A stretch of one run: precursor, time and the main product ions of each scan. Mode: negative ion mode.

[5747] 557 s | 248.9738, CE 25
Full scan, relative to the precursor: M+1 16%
```text
* 180.8095=0.007
* 193.7791=0.007
* 200.7596=0.007
* 248.9739=1.000
```

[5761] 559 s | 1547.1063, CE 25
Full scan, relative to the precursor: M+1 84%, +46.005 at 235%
```text
* 85.9518=0.135
* 112.9849=1.000
* 253.2186=0.162
* 320.6209=0.134
* 687.5514=0.389
* 717.5212=0.176
* 812.7258=0.136
* 964.8188=0.146
* 1026.6038=0.170
* 1320.7816=0.177
```

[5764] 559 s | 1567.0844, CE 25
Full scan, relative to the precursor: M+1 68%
```text
* 78.9582=0.278
* 152.9954=0.359
* 281.2496=0.221
* 283.2658=0.653
* 284.2687=0.182
* 419.2589=0.422
* 747.5012=0.323
* 748.5046=0.363
* 835.5374=1.000
* 861.5524=0.216
```

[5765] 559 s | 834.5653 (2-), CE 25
```text
* 78.9582=0.212
* 152.9954=0.453
* 283.2657=1.000
* 301.2172=0.063
* 327.2339=0.177
* 419.2582=0.934
* 437.2687=0.339
* 463.2283=0.132
* 747.5004=0.942
* 774.5489=0.044
```

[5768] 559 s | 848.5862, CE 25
```text
* 78.9581=0.312
* 152.9949=0.652
* 241.0123=0.143
* 283.2688=1.000
* 327.2339=0.848
* 419.2567=0.657
* 437.2650=0.257
* 478.3337=0.140
* 747.4969=0.508
* 788.5591=0.583
```

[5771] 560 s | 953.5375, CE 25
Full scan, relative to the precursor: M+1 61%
```text
* 152.9960=0.050
* 241.0119=0.211
* 283.2644=0.214
* 303.2345=0.205
* 322.8097=0.046
* 419.2582=0.103
* 549.7349=0.045
* 581.3158=0.112
* 832.4737=0.045
* 885.5515=1.000
```

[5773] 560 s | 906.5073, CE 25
```text
* 89.0236=0.516
* 101.0236=0.475
* 113.0238=0.234
* 119.0342=0.200
* 146.9607=0.258
* 174.9558=0.955
* 179.0559=0.282
* 536.5073=0.236
* 698.5615=0.187
* 860.6141=1.000
```

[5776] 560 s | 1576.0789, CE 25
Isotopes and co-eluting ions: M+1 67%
```text
* 112.9849=1.000
* 115.8102=0.029
* 176.6945=0.030
* 213.8956=0.033
* 238.0733=0.031
* 253.2180=0.116
* 283.2642=0.037
* 301.9893=0.032
* 689.9063=0.035
* 716.5272=0.097
```

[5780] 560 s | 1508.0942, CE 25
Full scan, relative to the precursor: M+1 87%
```text
* 168.0433=0.026
* 227.2021=0.143
* 253.2180=0.864
* 255.2337=0.391
* 281.2495=0.263
* 480.3118=0.049
* 716.5264=1.000
* 776.5486=0.047
```

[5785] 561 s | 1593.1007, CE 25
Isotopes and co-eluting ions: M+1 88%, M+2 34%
```text
* 78.9581=0.041
* 152.9955=0.050
* 223.0023=0.030
* 241.0123=0.153
* 281.2497=0.400
* 297.0401=0.023
* 417.2430=0.107
* 579.2960=0.085
* 861.5531=1.000
* 862.5551=0.051
```

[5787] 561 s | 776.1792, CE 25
```text
* 168.0425=0.026
* 227.2020=0.140
* 253.2181=1.000
* 255.2337=0.434
* 281.2495=0.262
* 480.3125=0.045
* 716.5267=0.400
```

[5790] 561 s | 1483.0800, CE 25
```text
* 227.2024=0.799
* 253.2176=1.000
* 254.2206=0.211
* 255.2335=0.931
* 256.2361=0.237
* 281.2492=0.181
* 690.5114=0.747
* 691.5134=0.445
* 716.5269=0.553
* 717.5261=0.555
```

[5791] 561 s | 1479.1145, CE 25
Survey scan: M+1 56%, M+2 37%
```text
* 78.9583=0.051
* 168.0431=0.086
* 253.2179=0.085
* 255.2346=0.026
* 281.2503=0.025
* 331.7744=0.022
* 426.5036=0.023
* 687.5475=1.000
* 716.5269=0.065
* 1125.1830=0.023
```

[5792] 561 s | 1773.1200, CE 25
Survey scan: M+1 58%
```text
* 78.9582=0.123
* 152.9959=0.133
* 241.0119=0.346
* 283.2645=0.322
* 301.9540=0.098
* 303.2334=0.306
* 419.2602=0.144
* 581.3148=0.149
* 885.5536=0.942
* 886.5560=1.000
```

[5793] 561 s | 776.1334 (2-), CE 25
```text
* 168.0428=0.026
* 227.2025=0.113
* 253.2180=1.000
* 255.2337=0.435
* 281.2495=0.220
* 301.9012=0.024
* 480.3088=0.065
* 716.5269=0.999
```

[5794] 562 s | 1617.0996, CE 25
```text
* 78.9581=0.044
* 152.9953=0.045
* 223.0014=0.033
* 241.0125=0.169
* 283.2652=0.182
* 303.2340=0.177
* 419.2586=0.086
* 581.3113=0.083
* 885.5533=1.000
* 886.5568=0.045
```

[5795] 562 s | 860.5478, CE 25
```text
* 89.0235=0.487
* 101.0239=0.331
* 152.9951=0.655
* 179.0566=0.280
* 241.0130=0.380
* 281.2495=0.632
* 301.9500=0.317
* 309.2811=1.000
* 445.2733=0.497
* 463.2848=0.286
```

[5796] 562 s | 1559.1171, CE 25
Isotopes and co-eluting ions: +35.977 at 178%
```text
* 253.2185=1.000
* 254.2218=0.288
* 255.2333=0.970
* 281.2473=0.255
* 303.2346=0.936
* 304.2368=0.418
* 716.5245=0.474
* 717.5270=0.560
* 766.5412=0.475
* 767.5471=0.582
```

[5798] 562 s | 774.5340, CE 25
```text
* 78.9581=0.064
* 168.0428=0.209
* 169.0461=0.021
* 301.2183=0.021
* 713.5639=0.058
* 714.5669=1.000
* 774.5434=0.024
```

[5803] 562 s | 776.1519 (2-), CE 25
```text
* 168.0430=0.022
* 227.2022=0.076
* 253.2180=0.994
* 255.2337=0.389
* 281.2497=0.170
* 480.3098=0.059
* 716.5267=1.000
```

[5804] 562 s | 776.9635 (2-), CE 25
```text
* 168.0430=0.025
* 227.2019=0.084
* 253.2180=1.000
* 254.2211=0.112
* 255.2337=0.425
* 256.2369=0.047
* 281.2493=0.178
* 480.3118=0.054
* 716.5265=0.748
* 717.5299=0.261
```

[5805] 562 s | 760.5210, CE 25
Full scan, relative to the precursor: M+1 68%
```text
* 78.9582=0.287
* 152.9956=0.562
* 255.2337=1.000
* 281.2495=0.618
* 391.2271=0.702
* 409.2373=0.272
* 417.2433=0.258
* 673.4845=0.729
* 714.5561=0.226
* 760.5190=0.161
```

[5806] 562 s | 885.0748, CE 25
```text
* 78.9581=0.146
* 152.9954=0.272
* 223.0018=0.174
* 241.0123=0.893
* 283.2653=0.862
* 297.0388=0.128
* 303.2339=1.000
* 419.2588=0.484
* 581.3130=0.370
* 599.3240=0.096
```

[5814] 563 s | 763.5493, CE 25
```text
* 140.0113=0.154
* 196.0382=0.099
* 255.2337=1.000
* 256.2370=0.573
* 283.2439=0.387
* 284.2474=0.366
* 327.2342=0.790
* 328.2375=0.870
* 452.2805=0.154
* 453.2847=0.135
```

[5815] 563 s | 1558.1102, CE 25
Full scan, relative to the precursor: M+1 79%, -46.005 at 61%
```text
* 168.0430=0.076
* 227.2020=0.067
* 253.2179=0.905
* 255.2336=0.741
* 281.2498=0.153
* 303.2339=1.000
* 480.3129=0.130
* 716.5261=0.683
* 766.5414=0.716
* 767.5427=0.052
```

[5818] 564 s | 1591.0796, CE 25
```text
* 95.5374=0.366
* 97.5988=0.329
* 130.6700=0.307
* 169.2722=0.332
* 191.4390=0.348
* 221.5470=0.344
* 361.4652=0.383
* 404.2061=0.344
* 882.2511=0.397
* 885.5546=1.000
```

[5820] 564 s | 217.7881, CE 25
```text
* 105.1680=0.857
* 174.0087=1.000
```

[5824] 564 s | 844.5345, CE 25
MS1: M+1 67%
```text
* 112.9849=1.000
```

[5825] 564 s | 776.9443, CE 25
```text
* 168.0429=0.027
* 227.2018=0.059
* 253.2181=1.000
* 254.2211=0.103
* 255.2337=0.389
* 256.2376=0.039
* 281.2497=0.108
* 480.3106=0.040
* 716.5262=0.285
* 717.5300=0.117
```

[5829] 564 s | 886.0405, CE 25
```text
* 78.9581=0.174
* 152.9954=0.332
* 223.0019=0.249
* 241.0124=0.989
* 283.2653=1.000
* 297.0384=0.132
* 303.2339=0.991
* 304.2379=0.148
* 419.2581=0.420
* 581.3126=0.330
```

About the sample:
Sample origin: Homo sapiens
MS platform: ABI Sciex 6600 TripleTOF
Strain: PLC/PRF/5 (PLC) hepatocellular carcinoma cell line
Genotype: wild type
Material: Cultured cells
Sample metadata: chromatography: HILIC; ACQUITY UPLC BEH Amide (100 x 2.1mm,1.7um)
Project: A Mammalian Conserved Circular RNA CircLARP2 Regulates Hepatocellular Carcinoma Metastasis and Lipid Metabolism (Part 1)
